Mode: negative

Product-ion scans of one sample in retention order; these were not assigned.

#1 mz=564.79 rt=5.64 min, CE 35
strong (>30%): 466.60
medium (5-30%): 323.06
weak (<5%): 419.05 484.98

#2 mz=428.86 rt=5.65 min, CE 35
strong (>30%): 330.75

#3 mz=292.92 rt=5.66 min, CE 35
strong (>30%): 194.88

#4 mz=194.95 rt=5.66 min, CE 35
strong (>30%): 176.87

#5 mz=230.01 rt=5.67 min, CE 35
strong (>30%): 131.91
medium (5-30%): 96.81
weak (<5%): 131.26 145.03

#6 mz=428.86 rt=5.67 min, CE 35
strong (>30%): 330.74

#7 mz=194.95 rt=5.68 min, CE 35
strong (>30%): 176.82
weak (<5%): 96.90

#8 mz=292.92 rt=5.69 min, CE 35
strong (>30%): 194.88
medium (5-30%): 242.04

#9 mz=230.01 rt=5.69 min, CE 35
strong (>30%): 131.92
weak (<5%): 96.86

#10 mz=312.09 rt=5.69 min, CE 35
strong (>30%): 131.99
medium (5-30%): 130.99 176.96 179.01 214.08 292.75 294.75
weak (<5%): 113.03 151.11

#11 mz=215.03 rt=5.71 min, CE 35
strong (>30%): 178.97
medium (5-30%): 96.98 161.25
weak (<5%): 130.74 179.92

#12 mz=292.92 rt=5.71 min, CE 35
strong (>30%): 194.85
medium (5-30%): 242.01

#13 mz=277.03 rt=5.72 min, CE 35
strong (>30%): 96.79

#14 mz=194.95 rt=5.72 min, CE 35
strong (>30%): 176.80

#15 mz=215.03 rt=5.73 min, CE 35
strong (>30%): 178.98
medium (5-30%): 90.17 96.84 160.87 180.29
weak (<5%): 87.23 106.81 112.70

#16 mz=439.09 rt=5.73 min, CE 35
strong (>30%): 259.04 276.96 340.99 421.08
medium (5-30%): 161.02 178.94 260.10 342.01 422.05
weak (<5%): 277.88

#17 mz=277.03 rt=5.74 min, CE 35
strong (>30%): 96.82

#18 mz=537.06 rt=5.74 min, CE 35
strong (>30%): 439.01
weak (<5%): 194.96

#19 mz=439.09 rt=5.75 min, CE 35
strong (>30%): 259.08 276.98 341.08
medium (5-30%): 161.11 179.19 278.07 342.10 421.06
weak (<5%): 339.91

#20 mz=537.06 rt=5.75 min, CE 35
strong (>30%): 438.97
weak (<5%): 194.92

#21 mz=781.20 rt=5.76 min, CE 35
strong (>30%): 438.92

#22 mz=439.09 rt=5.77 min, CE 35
strong (>30%): 258.95 341.03
medium (5-30%): 178.96 276.95 421.04 422.15
weak (<5%): 259.95

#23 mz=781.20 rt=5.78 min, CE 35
strong (>30%): 438.95

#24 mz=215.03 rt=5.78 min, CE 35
strong (>30%): 178.83
medium (5-30%): 161.01 179.99

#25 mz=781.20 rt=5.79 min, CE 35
strong (>30%): 438.96

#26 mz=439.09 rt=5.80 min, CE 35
strong (>30%): 259.02 277.03 341.13 421.05
medium (5-30%): 260.05 342.17
weak (<5%): 280.96 422.16

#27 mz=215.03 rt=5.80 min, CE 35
strong (>30%): 178.92
medium (5-30%): 179.97
weak (<5%): 161.04

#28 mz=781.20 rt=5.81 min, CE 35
strong (>30%): 438.94

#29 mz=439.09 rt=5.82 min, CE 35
strong (>30%): 259.05 276.86 341.11
medium (5-30%): 342.12 421.01

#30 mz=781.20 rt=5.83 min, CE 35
strong (>30%): 438.97

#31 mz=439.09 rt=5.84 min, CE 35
strong (>30%): 259.02 276.86 340.95 421.04
medium (5-30%): 260.14 342.02
weak (<5%): 130.97 151.03

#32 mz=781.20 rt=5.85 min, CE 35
strong (>30%): 438.93

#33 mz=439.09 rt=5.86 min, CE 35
strong (>30%): 259.06 276.95 341.08 421.13
medium (5-30%): 339.92
weak (<5%): 278.17 342.06

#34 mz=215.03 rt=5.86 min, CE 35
strong (>30%): 178.92
medium (5-30%): 160.98 180.04

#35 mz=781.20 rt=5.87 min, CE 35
strong (>30%): 439.02

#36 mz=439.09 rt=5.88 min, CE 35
strong (>30%): 258.93 341.06 421.00
medium (5-30%): 276.91 342.05
weak (<5%): 259.88 277.96

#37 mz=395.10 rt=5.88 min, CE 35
strong (>30%): 214.95
medium (5-30%): 297.04 305.13 378.14
weak (<5%): 252.00 254.25 259.14 260.08 272.28 287.14 376.31 377.07 378.88

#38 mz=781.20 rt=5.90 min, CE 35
strong (>30%): 439.03

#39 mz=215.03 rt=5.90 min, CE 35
strong (>30%): 178.86
medium (5-30%): 179.92
weak (<5%): 161.04

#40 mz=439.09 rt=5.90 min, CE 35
strong (>30%): 258.92 276.99 341.16
medium (5-30%): 179.12 342.24 421.09
weak (<5%): 422.16

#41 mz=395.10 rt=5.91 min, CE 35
strong (>30%): 214.94 297.21 304.99
medium (5-30%): 177.01 254.95 259.03 276.88 303.83 306.06 320.73 332.06 375.09 375.79 376.78

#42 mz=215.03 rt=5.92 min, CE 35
strong (>30%): 178.87
medium (5-30%): 160.98 180.01

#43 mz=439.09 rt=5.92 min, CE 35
strong (>30%): 259.00 276.92 341.01 420.91
medium (5-30%): 260.08
weak (<5%): 266.94

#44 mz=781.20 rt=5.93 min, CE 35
strong (>30%): 438.99

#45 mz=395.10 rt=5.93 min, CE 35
strong (>30%): 215.04 259.02 259.99 267.11 272.86 305.03 305.86 375.84
medium (5-30%): 194.98 246.95 272.07 297.35 375.07 378.52

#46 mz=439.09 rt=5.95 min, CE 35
strong (>30%): 258.97 341.09 420.94
medium (5-30%): 179.11 259.84 277.00 342.33
weak (<5%): 131.99 161.10 357.95

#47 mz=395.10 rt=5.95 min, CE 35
strong (>30%): 254.16 258.98 266.98 304.98
medium (5-30%): 214.98 232.06 246.94 255.12 260.11 274.02 276.85 288.12 295.26 376.98

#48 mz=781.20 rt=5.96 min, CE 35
strong (>30%): 438.94
medium (5-30%): 680.94

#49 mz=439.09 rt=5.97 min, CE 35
strong (>30%): 258.98 276.99 341.00
medium (5-30%): 421.19
weak (<5%): 231.14 266.95 339.21 349.14 402.79

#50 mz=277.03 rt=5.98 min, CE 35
strong (>30%): 96.83

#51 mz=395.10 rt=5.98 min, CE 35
strong (>30%): 214.80 258.94 267.09 272.10 305.02 306.02 377.03
medium (5-30%): 247.12 297.22 323.12 332.04 359.86 375.41 376.23

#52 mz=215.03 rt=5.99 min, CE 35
strong (>30%): 178.95
medium (5-30%): 161.01 180.02

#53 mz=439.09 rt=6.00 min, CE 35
strong (>30%): 259.07 276.97 340.91 421.09
medium (5-30%): 277.67 341.93 402.40 422.11
weak (<5%): 137.31 179.11 194.94 379.15 403.16

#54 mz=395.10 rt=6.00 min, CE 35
strong (>30%): 214.90 259.02 267.14 272.14 305.03 376.83
medium (5-30%): 247.11 252.00 276.51 286.46 296.14 335.04 375.67 378.62

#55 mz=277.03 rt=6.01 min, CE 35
strong (>30%): 96.78

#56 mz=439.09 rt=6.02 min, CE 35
strong (>30%): 259.02 341.08
medium (5-30%): 276.95 342.12 421.15
weak (<5%): 277.93 422.05

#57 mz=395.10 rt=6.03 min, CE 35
strong (>30%): 215.04 259.01 267.06 305.01 375.93 376.70
medium (5-30%): 247.06 254.08 271.92 273.10 295.81 297.04 306.15 332.05

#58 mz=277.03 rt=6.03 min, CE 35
strong (>30%): 96.83

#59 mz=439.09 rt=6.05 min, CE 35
strong (>30%): 259.11 276.91 341.16 421.03
medium (5-30%): 342.03 392.34 403.04 419.54 422.05
weak (<5%): 216.80 402.35

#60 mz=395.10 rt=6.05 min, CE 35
strong (>30%): 215.00 258.88 305.04
medium (5-30%): 191.11 267.03 271.98 274.96 296.05 297.03 306.12 311.06 334.92 375.17 376.86

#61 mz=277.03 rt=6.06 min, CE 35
strong (>30%): 96.79

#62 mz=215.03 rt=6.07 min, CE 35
strong (>30%): 178.91
medium (5-30%): 160.93 179.97

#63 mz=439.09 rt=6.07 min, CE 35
strong (>30%): 258.99 341.00
medium (5-30%): 267.04 276.91 340.13 342.06 403.05 420.85
weak (<5%): 259.88 302.83 393.29 422.10

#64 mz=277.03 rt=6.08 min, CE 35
strong (>30%): 96.80

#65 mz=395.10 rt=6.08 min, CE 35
strong (>30%): 214.83 259.02 305.00 376.92
medium (5-30%): 191.06 272.04 273.70 274.96 296.16 297.02 303.88 359.03 375.94 377.90

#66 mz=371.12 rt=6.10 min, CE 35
strong (>30%): 190.98

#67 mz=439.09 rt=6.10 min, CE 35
strong (>30%): 259.04 276.94 341.09 420.94
medium (5-30%): 218.98 259.99 342.04 392.83 402.80 421.87
weak (<5%): 300.62 340.49 349.00 379.79

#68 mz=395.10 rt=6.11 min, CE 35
strong (>30%): 215.00 259.04 305.01 376.76
medium (5-30%): 214.12 260.88 271.99 273.06 275.05 296.86 306.04 311.06 334.70 377.86

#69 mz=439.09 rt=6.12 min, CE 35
strong (>30%): 258.97 276.92 341.02 420.95
medium (5-30%): 170.84 191.18 232.78 260.02 280.24 340.07 342.08 393.12 401.02 422.04

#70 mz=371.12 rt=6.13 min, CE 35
strong (>30%): 191.00

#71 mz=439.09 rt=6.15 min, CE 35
strong (>30%): 258.99 341.07 421.09
medium (5-30%): 257.95 277.02 277.96 280.07 281.03 311.10 323.01 342.23 403.09 419.86 421.91

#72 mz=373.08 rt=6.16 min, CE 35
strong (>30%): 191.03 191.88 192.94 215.03 354.82
medium (5-30%): 236.99 237.63 274.06 275.01 310.97 325.89 337.30 353.88 355.64

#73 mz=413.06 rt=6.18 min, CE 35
strong (>30%): 254.89
medium (5-30%): 230.96 232.95 314.52 394.31 395.00
weak (<5%): 277.14 297.76 311.01 323.22

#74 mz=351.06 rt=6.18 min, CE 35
strong (>30%): 192.84
medium (5-30%): 157.05 192.20
weak (<5%): 170.91 190.98 267.00

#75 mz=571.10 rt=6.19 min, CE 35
strong (>30%): 412.19 412.89 471.22 472.68 473.30 534.93 552.94
medium (5-30%): 229.12 390.53 439.13 506.89 508.00 536.04 551.88

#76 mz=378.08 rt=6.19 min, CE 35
strong (>30%): 341.06
medium (5-30%): 215.01 218.85 306.03 342.05
weak (<5%): 216.97 220.02 221.00

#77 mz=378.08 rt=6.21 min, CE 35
strong (>30%): 341.03
medium (5-30%): 215.04 218.89 220.00 306.12 342.03
weak (<5%): 220.94

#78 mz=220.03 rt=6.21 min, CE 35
strong (>30%): 160.84 162.95
medium (5-30%): 162.12 173.04 201.93 202.96
weak (<5%): 146.93 174.95

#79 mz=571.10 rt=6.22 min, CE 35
strong (>30%): 412.62 472.87 553.02
medium (5-30%): 336.92 390.70 468.03 470.05 472.11 506.68 507.80 534.23 535.13 551.75 554.03

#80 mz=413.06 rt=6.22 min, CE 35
strong (>30%): 254.87
medium (5-30%): 232.88 311.01 313.92 314.91 337.07 338.11 394.89
weak (<5%): 231.88 276.07 309.88 322.93 365.88 393.99

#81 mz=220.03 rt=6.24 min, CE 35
strong (>30%): 160.93 162.92 201.88
medium (5-30%): 161.98 172.85 202.90
weak (<5%): 146.80 174.80

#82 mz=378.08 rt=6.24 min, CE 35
strong (>30%): 305.98 341.00
medium (5-30%): 214.99 218.86 307.13 341.99
weak (<5%): 272.02

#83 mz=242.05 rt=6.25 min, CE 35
strong (>30%): 156.96
medium (5-30%): 126.94 144.02 178.95 204.89 211.98 222.87 223.96 224.98
weak (<5%): 96.89 105.04 157.95 166.91 181.84

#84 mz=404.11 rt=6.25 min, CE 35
strong (>30%): 222.83 266.98 385.89
medium (5-30%): 209.07 245.05 268.90 330.61 337.14 340.82 366.26 366.97 367.94 384.97 386.97

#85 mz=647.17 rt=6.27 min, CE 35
strong (>30%): 471.07 629.01
medium (5-30%): 421.11 438.97 472.10 481.11 499.04 553.02 571.01 585.12 587.05 605.09 606.03 630.11

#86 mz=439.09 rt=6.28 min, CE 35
strong (>30%): 258.99 337.09
medium (5-30%): 257.88 279.77 280.93 338.18 339.15 341.11 363.84 374.98 401.86 402.85 420.15 421.01

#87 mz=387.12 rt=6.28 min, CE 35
strong (>30%): 341.05
weak (<5%): 342.13

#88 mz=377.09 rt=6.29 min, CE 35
strong (>30%): 305.97 341.02
medium (5-30%): 218.98 272.14 342.00
weak (<5%): 214.97 288.08 359.99

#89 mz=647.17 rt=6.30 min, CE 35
strong (>30%): 471.02 628.99
medium (5-30%): 411.00 421.03 439.08 472.10 481.19 499.13 552.94 571.12 587.09 588.18 605.06 630.02

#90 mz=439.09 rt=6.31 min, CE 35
strong (>30%): 257.97 259.06 276.88 281.09 337.11 340.98 420.95
medium (5-30%): 218.83 334.86 338.15 339.87 391.47 420.02 422.10

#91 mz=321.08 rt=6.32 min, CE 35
strong (>30%): 302.89
medium (5-30%): 174.88 211.00 303.89
weak (<5%): 279.01
